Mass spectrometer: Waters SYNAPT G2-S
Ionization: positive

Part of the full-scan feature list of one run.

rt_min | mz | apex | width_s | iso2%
14.02 | 486.501 | 1.2e3 | 12 | -
14.02 | 836.227 | 6.2e2 | 6 | -
14.04 | 832.236 | 3.3e3 | 15 | -
14.06 | 835.232 | 1.4e3 | 13 | 15
14.09 | 514.531 | 3.1e3 | 20 | 11
14.09 | 834.234 | 2.2e3 | 14 | -
14.36 | 611.180 | 4.9e2 | 19 | -
14.41 | 570.593 | 5.4e2 | 17 | -
14.54 | 551.630 | 5.7e2 | 9 | -
14.58 | 686.203 | 8.8e2 | 6 | -
14.58 | 710.201 | 6.4e2 | 26 | -
14.71 | 685.199 | 1.7e3 | 107 | -
14.73 | 551.627 | 7.9e2 | 16 | -
14.83 | 550.625 | 1.9e3 | 39 | -
14.83 | 208.168 | 8.0e2 | 67 | -
14.86 | 612.178 | 6.0e2 | 14 | -
14.90 | 761.216 | 5.9e2 | 41 | -
14.91 | 751.229 | 7.5e2 | 19 | -
15.00 | 515.535 | 6.8e2 | 51 | -
15.10 | 833.240 | 8.7e2 | 8 | -
15.17 | 686.197 | 1.2e3 | 120 | -
15.17 | 306.305 | 5.7e2 | 11 | -
15.20 | 610.180 | 1.2e3 | 125 | -
15.20 | 761.217 | 5.6e2 | 39 | -
15.20 | 459.472 | 5.1e2 | 53 | -
15.27 | 835.236 | 5.1e2 | 11 | -
15.35 | 611.181 | 7.5e2 | 27 | -
15.43 | 832.237 | 1.0e3 | 40 | -
15.43 | 362.368 | 7.1e2 | 35 | -
15.47 | 612.180 | 5.2e2 | 21 | -
15.49 | 687.198 | 4.9e2 | 32 | -
15.52 | 684.199 | 2.2e3 | 134 | -
15.52 | 536.161 | 4.7e2 | 61 | -
15.59 | 240.269 | 9.5e2 | 8 | -
15.67 | 486.500 | 1.1e3 | 79 | -
15.77 | 536.161 | 4.9e2 | 17 | -
15.89 | 833.245 | 4.9e2 | 12 | -
16.04 | 685.205 | 9.9e2 | 6 | -
16.09 | 612.180 | 5.0e2 | 19 | -
16.17 | 760.209 | 6.6e2 | 8 | -
16.27 | 124.087 | 6.6e2 | 43 | -
16.42 | 111.091 | 4.9e2 | 17 | -
16.47 | 550.625 | 4.6e2 | 21 | -
16.49 | 751.227 | 7.3e2 | 31 | -
16.49 | 611.180 | 4.8e2 | 16 | -
16.54 | 710.204 | 7.4e2 | 40 | -
16.56 | 375.212 | 5.4e2 | 12 | -
16.58 | 833.236 | 5.6e2 | 30 | -
16.59 | 459.472 | 5.8e2 | 40 | -
16.61 | 687.198 | 4.8e2 | 6 | -
16.63 | 799.244 | 4.8e2 | 35 | 75
16.76 | 322.987 | 5.9e2 | 10 | -
16.93 | 760.222 | 5.5e2 | 12 | -
16.98 | 779.148 | 4.7e2 | 24 | -
17.03 | 550.626 | 5.1e2 | 29 | -
17.13 | 758.207 | 4.6e2 | 16 | -
17.17 | 285.042 | 2.0e3 | 111 | -
17.18 | 243.019 | 1.1e3 | 73 | -
17.20 | 375.213 | 6.7e2 | 47 | -
17.20 | 436.938 | 6.1e2 | 10 | -
17.23 | 126.022 | 2.7e3 | 117 | -
17.23 | 369.018 | 6.2e2 | 41 | -
17.28 | 266.035 | 1.3e3 | 45 | -
17.28 | 262.977 | 5.9e2 | 28 | -
17.30 | 227.007 | 2.5e3 | 99 | -
17.33 | 125.025 | 3.0e3 | 119 | -
17.33 | 144.032 | 1.1e3 | 98 | -
17.33 | 420.965 | 7.9e2 | 28 | -
17.35 | 308.013 | 6.2e2 | 38 | -
17.37 | 226.010 | 2.6e3 | 101 | -
17.37 | 367.020 | 9.3e2 | 73 | -
17.37 | 486.504 | 7.3e2 | 13 | -
17.38 | 225.009 | 8.2e3 | 103 | -
17.38 | 142.035 | 3.9e3 | 156 | -
17.38 | 165.051 | 4.9e2 | 32 | -
17.38 | 287.043 | 4.6e2 | 10 | -
17.42 | 124.024 | 1.7e4 | 120 | -
17.42 | 284.045 | 1.2e3 | 59 | -
17.44 | 832.237 | 7.0e2 | 27 | -
17.45 | 278.951 | 1.1e3 | 53 | -
17.50 | 101.008 | 1.7e3 | 119 | -
17.50 | 262.978 | 5.7e2 | 21 | -
17.52 | 550.624 | 5.4e2 | 13 | -
17.52 | 368.020 | 5.0e2 | 32 | -
17.67 | 287.039 | 6.9e2 | 38 | -
17.77 | 480.975 | 6.9e2 | 29 | -
17.77 | 245.016 | 4.8e2 | 26 | -
17.77 | 368.021 | 4.8e2 | 10 | -
17.78 | 102.968 | 5.0e2 | 35 | -
17.82 | 182.999 | 8.5e2 | 19 | -
17.82 | 268.035 | 4.6e2 | 30 | -
17.84 | 143.038 | 6.9e2 | 9 | -
17.84 | 384.995 | 5.9e2 | 23 | -
17.84 | 308.013 | 5.8e2 | 52 | -
17.84 | 610.184 | 5.5e2 | 11 | -
17.84 | 324.986 | 5.0e2 | 15 | -
17.85 | 486.501 | 9.5e2 | 68 | -
17.85 | 267.036 | 5.1e2 | 10 | -
17.87 | 284.046 | 9.8e2 | 48 | -
17.87 | 464.997 | 6.6e2 | 51 | 56
17.87 | 268.032 | 5.1e2 | 14 | -
17.90 | 240.986 | 1.0e4 | 96 | -
17.90 | 309.010 | 6.2e2 | 21 | -
17.92 | 307.012 | 1.5e3 | 102 | -
17.92 | 286.043 | 1.1e3 | 64 | -
17.92 | 710.197 | 5.0e2 | 9 | -
17.96 | 242.984 | 1.8e3 | 87 | -
17.96 | 323.991 | 5.4e2 | 23 | -
17.97 | 382.997 | 1.4e3 | 95 | -
17.97 | 383.999 | 5.8e2 | 61 | -
18.01 | 322.989 | 2.2e3 | 98 | -
18.04 | 241.988 | 2.0e3 | 95 | -
18.04 | 262.979 | 6.5e2 | 56 | -
18.07 | 301.018 | 7.1e2 | 72 | -
18.07 | 760.221 | 5.9e2 | 16 | -
18.12 | 383.997 | 4.9e2 | 47 | -
18.16 | 751.230 | 6.3e2 | 5 | -
18.30 | 404.990 | 6.8e2 | 17 | -
18.32 | 140.002 | 2.3e3 | 231 | -
18.34 | 258.997 | 5.8e2 | 19 | -
18.36 | 398.975 | 1.2e3 | 62 | -
18.36 | 384.994 | 5.7e2 | 8 | -
18.36 | 104.992 | 5.5e2 | 37 | -
18.37 | 751.231 | 6.9e2 | 19 | -
18.39 | 198.976 | 8.7e2 | 40 | -
18.39 | 686.194 | 5.9e2 | 14 | -
18.39 | 214.953 | 5.2e2 | 29 | -
18.41 | 104.992 | 6.8e2 | 53 | -
18.42 | 268.299 | 5.9e2 | 32 | -
18.42 | 487.505 | 4.6e2 | 25 | -
18.44 | 338.966 | 1.3e3 | 47 | -
18.44 | 832.228 | 4.6e2 | 13 | -
18.49 | 284.043 | 5.8e2 | 7 | -
18.49 | 323.991 | 4.6e2 | 9 | -
18.51 | 550.626 | 6.2e2 | 12 | -
18.51 | 143.038 | 5.3e2 | 17 | -
18.62 | 143.030 | 3.5e3 | 19 | -
18.68 | 832.237 | 7.7e2 | 38 | -
18.73 | 279.093 | 1.1e3 | 22 | -
18.74 | 145.027 | 5.6e2 | 21 | -
18.76 | 159.008 | 1.5e3 | 19 | -
18.88 | 323.992 | 4.7e2 | 19 | -
18.89 | 227.007 | 1.2e3 | 36 | -
18.89 | 214.954 | 5.4e2 | 60 | -
18.93 | 309.010 | 4.6e2 | 12 | -
18.94 | 243.021 | 5.1e2 | 23 | -
18.94 | 257.967 | 4.8e2 | 17 | -
18.96 | 198.976 | 6.7e2 | 32 | -
18.98 | 686.196 | 8.0e2 | 37 | -
18.98 | 301.019 | 5.3e2 | 7 | -
19.00 | 414.950 | 5.0e2 | 5 | -
19.03 | 833.239 | 6.5e2 | 7 | -
19.05 | 256.964 | 5.5e3 | 170 | -
19.05 | 760.216 | 8.1e2 | 39 | -
19.05 | 414.952 | 6.4e2 | 13 | -
19.06 | 834.237 | 5.9e2 | 39 | -
19.08 | 158.012 | 7.7e2 | 33 | -
19.38 | 111.091 | 4.6e2 | 25 | -
19.46 | 487.503 | 4.6e2 | 24 | -
19.52 | 752.231 | 5.3e2 | 28 | -
19.52 | 834.235 | 5.3e2 | 44 | -
19.55 | 710.203 | 7.1e2 | 44 | -
19.60 | 268.299 | 5.3e2 | 34 | -
19.68 | 382.997 | 6.4e2 | 22 | -
19.80 | 751.222 | 8.6e2 | 10 | -
19.87 | 686.204 | 4.6e2 | 5 | -
19.89 | 515.534 | 9.4e2 | 43 | -
19.95 | 610.177 | 5.1e2 | 11 | -
20.00 | 686.197 | 7.4e2 | 13 | -
20.04 | 759.225 | 5.2e2 | 12 | -
20.09 | 758.224 | 6.6e2 | 9 | -
20.14 | 686.191 | 6.3e2 | 8 | -
20.24 | 227.009 | 5.3e2 | 15 | -
20.27 | 487.501 | 4.7e2 | 7 | -
20.29 | 307.012 | 5.1e2 | 27 | -
20.32 | 834.237 | 6.6e2 | 55 | -
20.34 | 832.243 | 7.0e2 | 8 | -
20.36 | 710.203 | 7.7e2 | 39 | -
20.37 | 751.230 | 8.0e2 | 76 | -
20.41 | 459.473 | 6.8e2 | 106 | -
20.47 | 458.470 | 1.7e3 | 241 | -
20.62 | 833.237 | 8.8e2 | 24 | -
20.76 | 751.232 | 7.2e2 | 15 | -
20.76 | 242.984 | 6.9e2 | 20 | -
20.76 | 144.032 | 5.6e2 | 57 | -
20.86 | 800.245 | 4.6e2 | 5 | -
21.06 | 101.008 | 7.8e2 | 58 | -
21.21 | 710.203 | 8.7e2 | 31 | -
21.23 | 143.036 | 4.6e2 | 16 | -
21.26 | 832.241 | 6.4e2 | 16 | -
21.34 | 710.205 | 5.9e2 | 9 | -
21.36 | 760.217 | 7.2e2 | 24 | -
21.38 | 684.204 | 1.0e3 | 8 | -
21.38 | 268.299 | 5.4e2 | 52 | -
21.45 | 686.203 | 5.5e2 | 9 | -
21.46 | 550.626 | 5.0e2 | 19 | -
21.65 | 751.227 | 9.0e2 | 25 | -
21.65 | 835.239 | 4.9e2 | 7 | -
21.72 | 241.989 | 6.7e2 | 17 | -
21.80 | 833.235 | 7.2e2 | 14 | -
21.88 | 182.190 | 4.6e2 | 55 | -
21.93 | 279.094 | 6.2e2 | 7 | -
22.00 | 834.235 | 6.5e2 | 17 | -
22.04 | 322.990 | 5.3e2 | 13 | -
22.06 | 487.504 | 4.9e2 | 103 | -
22.10 | 459.477 | 4.9e2 | 7 | -
22.17 | 799.246 | 4.9e2 | 10 | -
22.18 | 752.232 | 5.2e2 | 16 | -
22.25 | 459.472 | 8.0e2 | 8 | -
22.25 | 322.988 | 5.5e2 | 37 | -
22.30 | 101.008 | 5.9e2 | 44 | -
22.33 | 486.501 | 1.2e3 | 134 | -
22.60 | 751.234 | 7.4e2 | 9 | -
22.65 | 159.008 | 6.9e2 | 30 | -
22.67 | 760.217 | 6.8e2 | 14 | -
22.71 | 685.200 | 7.6e2 | 16 | -
22.77 | 143.030 | 1.3e3 | 53 | -
22.87 | 759.212 | 8.0e2 | 5 | -
22.87 | 834.241 | 4.7e2 | 16 | -
23.01 | 758.224 | 1.3e3 | 7 | -
23.33 | 833.235 | 7.2e2 | 12 | -
23.48 | 686.202 | 6.5e2 | 5 | -
23.48 | 799.252 | 4.6e2 | 16 | -
23.55 | 760.218 | 8.1e2 | 26 | -
23.68 | 101.008 | 4.9e2 | 19 | -
23.69 | 338.966 | 5.4e2 | 7 | -
23.73 | 760.226 | 5.3e2 | 6 | -
23.92 | 760.223 | 7.1e2 | 11 | -
23.92 | 487.505 | 5.1e2 | 16 | -
23.95 | 833.242 | 4.7e2 | 14 | -
24.05 | 515.538 | 7.1e2 | 9 | -
24.10 | 268.299 | 5.9e2 | 43 | -
24.25 | 834.229 | 5.4e2 | 24 | -
24.25 | 169.133 | 5.1e2 | 10 | -
24.28 | 101.008 | 5.3e2 | 39 | -
24.32 | 158.013 | 4.7e2 | 6 | -
24.40 | 832.247 | 5.0e2 | 6 | -
24.42 | 752.238 | 4.8e2 | 6 | -
24.71 | 686.206 | 7.0e2 | 18 | -
24.85 | 711.211 | 5.1e2 | 3 | -
